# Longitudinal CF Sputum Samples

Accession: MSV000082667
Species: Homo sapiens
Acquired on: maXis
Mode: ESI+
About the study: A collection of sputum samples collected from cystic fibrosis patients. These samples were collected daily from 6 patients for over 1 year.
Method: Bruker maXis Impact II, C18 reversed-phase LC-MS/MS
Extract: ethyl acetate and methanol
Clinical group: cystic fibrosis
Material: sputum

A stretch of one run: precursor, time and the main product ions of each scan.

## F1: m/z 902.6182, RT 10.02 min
m/z|intensity
902.617|1000
887.171|30
838.475|30
656.176|25
646.497|27
606.558|28
605.552|54
603.537|26
545.261|33
542.237|31
541.295|45
443.222|73
443.175|26
441.212|35
439.195|34
365.120|25
349.024|29
339.306|31
338.155|28
319.109|27
299.182|31
278.979|31
258.148|25
257.258|36
255.119|27
253.102|27
222.202|37
221.077|33
209.116|28
197.115|29
181.193|25
165.051|59
133.101|40
126.134|30
107.001|26
88.056|52

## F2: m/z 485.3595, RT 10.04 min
m/z|intensity
485.358|1000
432.286|28
431.269|110
391.264|17
389.231|20
376.208|94
375.208|591
327.288|35
326.290|71
320.140|32
319.145|499
283.115|20
268.302|68
264.152|23
264.091|27
263.082|215
253.140|25
237.108|23
231.096|16
220.135|18
219.059|35
211.094|18
197.079|17
187.055|32
179.104|27
177.142|25
168.097|21
163.157|22
155.110|22
151.150|17
137.152|18
137.095|33
132.991|22
124.090|17
123.117|39
109.098|17

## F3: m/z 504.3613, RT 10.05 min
m/z|intensity
502.362|29
488.347|33
487.332|83
432.273|75
431.268|312
430.757|22
377.210|20
376.212|200
375.208|1000
320.150|68
319.145|281
263.085|116
147.114|30
123.083|21
91.044|21

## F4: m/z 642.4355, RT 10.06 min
m/z|intensity
639.226|46
626.405|73
625.404|57
492.347|47
381.179|94
365.195|110
363.247|46
329.155|80
325.165|43
311.096|46
308.081|44
297.203|42
281.101|51
279.127|70
267.118|49
265.105|45
263.161|49
243.125|60
237.110|120
236.169|43
219.086|42
209.078|53
197.083|53
193.083|47
185.148|52
181.080|61
179.064|75
177.089|46
149.137|80
137.055|50
133.110|48
133.088|45
133.067|48
129.058|125
120.090|137
119.086|1000

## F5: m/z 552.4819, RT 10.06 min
m/z|intensity
550.624|1000
509.316|65
378.401|50
360.270|67
337.120|52
311.295|52
311.141|55
309.131|72
307.156|74
299.353|51
298.346|60
283.115|41
281.136|112
281.092|49
280.120|56
279.123|85
275.156|46
274.038|41
267.113|100
266.098|41
251.124|108
249.112|45
239.236|41
221.131|48
221.079|44
215.092|47
213.067|47
208.073|57
207.099|50
205.083|47
181.086|55
139.070|41
123.043|78
122.114|49
84.045|52
81.089|62

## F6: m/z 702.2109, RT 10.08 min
m/z|intensity
447.120|37
446.114|35
445.122|78
431.088|60
430.086|117
429.087|377
373.090|129
372.102|86
371.102|396
361.026|111
360.027|190
359.027|414
357.068|251
356.069|276
355.068|1000
343.012|36
342.018|68
341.017|120
303.020|59
301.059|82
300.063|129
299.061|429
297.080|141
286.010|40
285.008|259
281.050|107
268.979|39
266.996|83
227.026|46
225.044|138
224.063|59
223.063|464
184.072|42
168.056|36
167.055|101
149.049|41

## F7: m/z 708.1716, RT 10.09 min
m/z|intensity
708.172|1000
579.982|51
446.129|63
432.091|77
431.087|186
430.091|58
429.089|129
374.083|78
373.095|111
372.104|68
362.021|107
361.024|203
360.029|95
359.071|94
358.067|282
357.065|282
356.068|310
355.071|333
343.019|82
342.008|59
341.021|71
302.057|82
301.063|164
300.063|123
299.063|193
287.002|86
282.056|51
281.048|70
267.997|93
239.092|49
224.064|95
223.063|215
184.070|81
167.054|77
163.072|61
121.061|47

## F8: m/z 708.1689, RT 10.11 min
m/z|intensity
708.170|1000
706.534|99
579.969|88
433.081|120
432.083|117
431.083|126
429.094|98
375.085|146
374.090|123
373.094|261
372.101|327
367.130|140
363.023|182
362.030|82
359.072|109
358.070|246
357.070|651
356.068|202
355.068|173
353.147|84
343.019|145
342.016|97
301.054|154
300.071|97
299.062|132
285.003|160
269.126|86
227.044|188
226.055|97
225.060|338
224.063|126
223.061|222
197.116|113
184.069|146
165.051|82
123.039|83

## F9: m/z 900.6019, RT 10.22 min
m/z|intensity
900.594|1000
898.742|83
897.625|180
853.409|73
756.556|70
741.638|81
725.070|93
631.459|72
615.491|79
605.555|130
603.531|101
602.591|85
575.351|88
572.416|88
555.274|70
495.212|84
483.253|76
456.232|72
455.202|100
441.273|108
410.187|83
381.184|76
369.199|107
357.949|87
351.176|144
346.151|84
344.174|102
312.996|70
263.034|84
253.138|69
219.135|84
209.083|84
193.087|88
193.057|85
179.108|106
157.085|88

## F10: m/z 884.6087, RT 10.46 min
m/z|intensity
884.608|1000
881.443|8
868.500|7
844.007|8
740.572|5
691.588|6
662.220|7
631.492|6
618.469|6
605.546|5
577.423|9
510.266|6
509.250|9
502.476|6
471.122|7
469.281|6
464.771|9
449.251|9
441.224|6
438.170|6
407.359|5
400.069|6
391.172|9
383.121|7
375.277|6
367.131|6
363.292|6
317.207|6
283.292|5
279.119|8
254.175|7
233.111|6
221.118|7
197.085|6
184.074|22
132.979|8

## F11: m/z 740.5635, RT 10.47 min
m/z|intensity
740.564|1000
738.493|69
737.484|94
515.245|80
475.348|56
455.340|54
453.231|61
451.225|71
437.210|79
423.217|56
419.221|63
410.185|56
395.151|59
385.196|52
381.173|54
367.201|65
365.181|113
343.170|64
335.147|58
325.070|66
314.203|77
282.284|59
279.157|76
276.993|59
269.143|57
259.116|81
251.122|53
251.085|51
221.148|56
221.110|58
209.076|99
205.086|57
191.173|52
184.077|59
179.063|90
165.051|105

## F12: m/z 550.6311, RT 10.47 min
m/z|intensity
550.629|1000
548.411|38
548.354|44
492.229|37
459.241|37
378.162|38
377.225|35
376.393|77
365.194|50
338.161|39
333.157|43
310.150|35
301.095|39
299.083|42
295.176|35
291.161|39
275.127|42
267.116|44
262.257|36
252.117|45
243.089|48
236.102|42
235.133|38
206.085|43
205.126|62
194.086|51
191.072|51
177.077|58
167.027|40
165.094|35
137.096|44
123.041|73
118.955|41
115.962|40
101.062|44
86.099|61

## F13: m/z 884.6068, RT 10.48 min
m/z|intensity
884.606|1000
184.072|5

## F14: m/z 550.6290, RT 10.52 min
m/z|intensity
550.628|1000
548.618|62
477.247|52
405.257|57
376.254|67
339.190|42
333.222|46
333.080|55
326.118|66
321.234|55
305.210|47
281.283|64
281.065|42
271.033|44
264.193|45
263.127|73
245.120|63
228.129|65
219.174|56
205.117|42
203.182|46
201.119|47
193.084|63
192.080|48
185.003|50
170.080|73
167.105|54
165.124|46
152.155|75
132.098|42
123.082|99
123.053|45
115.079|55
99.051|51
97.066|131
86.101|70

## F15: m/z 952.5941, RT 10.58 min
m/z|intensity
916.540|67
906.589|111
886.630|138
885.620|534
884.608|1000
710.584|50
618.519|44
591.451|46
564.251|47
561.294|51
560.270|46
522.505|51
521.502|54
520.564|46
520.517|91
491.335|70
481.244|49
475.175|50
459.251|67
449.208|48
421.130|51
420.336|56
389.303|48
329.162|53
307.146|58
294.171|60
292.992|44
279.000|50
264.265|87
251.164|47
243.153|46
215.179|54
183.057|74
153.050|57
141.160|82
139.075|71

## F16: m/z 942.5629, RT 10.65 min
m/z|intensity
942.574|202
940.573|50
938.212|55
887.598|56
886.615|245
885.612|558
884.605|1000
853.840|61
726.573|72
723.513|51
717.349|65
655.517|65
641.498|61
605.534|66
574.413|66
527.443|47
527.394|48
520.507|86
519.316|54
499.273|85
422.313|59
383.165|63
368.079|54
364.264|61
341.188|47
335.167|51
314.162|52
246.168|68
237.111|69
229.243|52
225.106|89
210.082|66
205.155|72
146.101|60
97.062|68

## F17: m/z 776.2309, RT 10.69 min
m/z|intensity
693.987|40
505.103|37
446.115|36
445.119|104
431.090|88
430.089|172
429.087|243
415.037|79
374.100|35
373.093|131
372.102|69
371.102|441
360.032|65
359.026|259
357.069|136
356.072|233
355.068|1000
343.028|39
341.021|137
303.020|63
300.060|70
299.061|446
298.086|47
297.076|75
285.988|33
285.009|161
283.054|34
281.050|110
226.045|32
225.044|139
224.057|40
223.064|439
221.085|45
184.072|75
167.054|71
149.044|65

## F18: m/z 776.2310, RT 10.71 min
m/z|intensity
503.112|26
447.117|35
446.123|38
445.117|106
431.087|41
430.088|128
429.087|273
415.040|48
374.092|30
373.092|70
372.101|128
371.099|299
361.026|42
360.027|80
359.027|395
357.069|140
356.072|274
355.068|1000
341.017|150
303.016|27
301.059|50
300.062|84
299.063|392
298.088|27
297.083|98
286.009|63
285.010|110
282.048|29
281.050|117
266.995|28
239.094|43
225.043|57
224.064|48
223.062|304
184.075|27
167.055|57

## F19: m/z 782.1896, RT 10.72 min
m/z|intensity
782.188|1000
505.113|79
447.128|51
437.281|61
432.086|113
431.091|163
430.084|108
429.093|75
375.081|85
374.095|126
373.098|160
372.099|106
371.102|132
365.192|55
362.022|125
361.024|207
360.029|190
359.065|143
359.028|78
358.072|94
357.065|516
356.070|384
355.067|243
341.022|115
302.061|157
301.055|164
300.055|79
299.065|203
297.082|96
286.003|55
285.009|98
237.072|54
225.062|129
224.060|178
223.061|87
168.059|58

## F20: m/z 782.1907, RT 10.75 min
m/z|intensity
782.188|1000
505.123|140
465.246|159
460.197|147
431.089|153
429.081|163
423.162|146
385.186|165
384.225|150
374.086|242
373.098|357
372.101|159
371.100|230
363.031|169
359.028|146
358.067|146
357.075|454
356.072|349
355.070|266
342.020|265
301.062|255
300.053|134
299.058|288
287.010|189
285.009|266
283.046|201
269.980|159
253.143|151
225.046|180
223.064|591
209.117|165
197.114|135
184.075|192
181.115|157
150.047|178
137.058|166

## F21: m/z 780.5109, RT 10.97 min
m/z|intensity
724.623|57
724.560|130
723.554|377
722.557|1000
693.985|46
513.396|55
431.088|54
429.083|69
377.184|46
375.131|45
360.023|114
359.074|52
359.034|55
358.066|79
357.072|81
356.072|130
355.069|176
353.194|56
351.133|74
347.150|44
313.143|44
311.148|49
300.064|52
299.062|87
298.084|86
269.142|45
265.141|49
251.126|95
237.115|46
223.063|71
195.102|50
167.060|47
147.067|74
139.070|62
112.084|51
95.113|63

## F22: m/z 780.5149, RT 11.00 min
m/z|intensity
726.573|63
724.554|64
723.684|52
723.557|433
722.553|1000
720.471|48
694.986|49
493.232|54
437.249|70
431.102|47
407.260|56
387.254|51
373.095|68
360.037|61
359.033|73
358.070|86
357.078|97
356.075|86
355.079|59
351.176|69
341.017|61
331.184|54
319.069|47
303.018|60
299.068|137
264.277|112
261.108|48
253.114|118
223.063|57
192.106|56
179.069|49
153.124|52
123.117|51
115.061|48
109.067|117
101.062|73

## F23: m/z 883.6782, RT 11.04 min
m/z|intensity
455.223|21
454.337|230
454.215|31
453.332|1000
453.207|36
451.298|20
187.035|141

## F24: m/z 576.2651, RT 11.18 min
m/z|intensity
574.410|65
573.507|49
573.440|56
573.345|48
573.260|55
538.308|57
538.234|163
537.237|333
536.233|578
535.238|1000
521.209|57
520.217|115
519.209|283
517.454|53
481.168|74
480.187|94
443.228|64
435.260|48
400.208|62
391.278|73
351.194|53
329.167|76
311.183|58
305.131|54
295.110|76
293.143|90
279.114|100
269.129|60
241.017|48
205.078|57
202.048|53
195.101|98
183.062|50
181.085|116
115.072|51
104.957|48

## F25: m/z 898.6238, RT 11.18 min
m/z|intensity
898.629|1000
837.459|75
714.423|54
569.355|51
533.339|61
529.253|57
509.139|49
506.979|48
477.167|73
471.383|51
439.328|52
439.199|57
409.260|73
407.198|48
406.006|61
395.206|65
395.158|50
381.187|70
378.244|49
377.167|50
373.118|58
365.024|67
343.162|57
341.194|49
337.956|52
306.125|48
296.159|66
293.174|50
282.293|58
261.149|55
238.110|93
197.080|52
195.099|103
181.085|112
179.073|51
113.070|58

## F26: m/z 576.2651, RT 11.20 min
m/z|intensity
573.504|73
573.431|71
538.228|92
537.234|602
536.242|334
535.240|1000
529.339|73
521.207|131
520.243|90
520.201|68
519.203|301
479.182|116
457.305|113
394.191|81
381.285|77
351.199|84
339.132|71
319.222|93
319.186|90
313.171|86
302.946|63
293.133|78
291.157|71
289.137|65
269.128|79
265.149|67
261.075|78
255.170|74
247.098|62
209.080|77
173.129|69
172.095|66
139.073|71
135.117|68
111.005|85
109.068|88

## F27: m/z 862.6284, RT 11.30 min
m/z|intensity
846.644|110
845.618|75
844.609|207
541.534|282
540.753|105
540.533|714
523.533|245
522.523|671
521.509|407
520.507|925
502.495|154
423.209|77
420.178|75
395.157|75
356.087|99
345.145|91
344.064|70
306.861|95
285.295|89
285.128|72
284.292|187
283.278|104
266.288|106
265.272|355
264.267|1000
255.285|73
238.986|71
221.078|73
215.129|83
211.092|69
205.043|91
194.091|78
164.080|89
123.045|79
121.107|84
113.103|102

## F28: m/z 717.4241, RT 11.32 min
m/z|intensity
717.426|267
661.367|62
538.527|72
516.302|38
514.279|37
500.288|41
499.286|97
498.278|344
497.277|1000
447.160|47
443.200|45
441.202|39
423.289|51
403.184|49
399.206|39
399.168|39
395.166|61
389.246|42
385.180|57
369.184|53
364.166|37
363.172|42
356.066|52
335.268|37
329.153|54
313.158|56
295.190|39
275.085|55
255.130|43
237.081|51
225.083|54
193.160|39
191.137|45
189.028|42
181.084|62
138.063|43

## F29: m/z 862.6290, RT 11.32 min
m/z|intensity
846.639|69
844.604|188
813.674|63
634.503|61
605.205|60
569.296|59
557.282|71
541.540|475
540.534|591
523.536|362
522.522|626
521.507|405
521.241|71
520.508|1000
504.520|118
503.498|77
502.682|65
502.500|190
491.543|62
491.497|85
427.226|69
415.196|67
385.280|73
333.041|61
284.293|94
282.279|97
279.159|69
264.267|551
255.125|61
254.107|65
223.106|76
221.145|58
191.074|73
164.118|59
163.069|65
113.062|61

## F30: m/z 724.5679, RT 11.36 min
m/z|intensity
724.570|1000
722.544|102
605.493|36
509.098|38
499.214|33
437.215|43
433.288|33
398.191|33
395.205|34
382.223|37
359.260|40
352.183|42
339.299|32
337.160|39
327.140|34
321.212|39
310.129|32
309.139|39
307.149|39
295.155|45
295.104|31
291.150|34
282.279|46
281.162|41
271.248|38
261.008|36
253.102|44
239.092|36
237.109|39
209.074|36
194.086|34
193.085|35
181.088|37
139.074|38
135.072|31
123.040|42
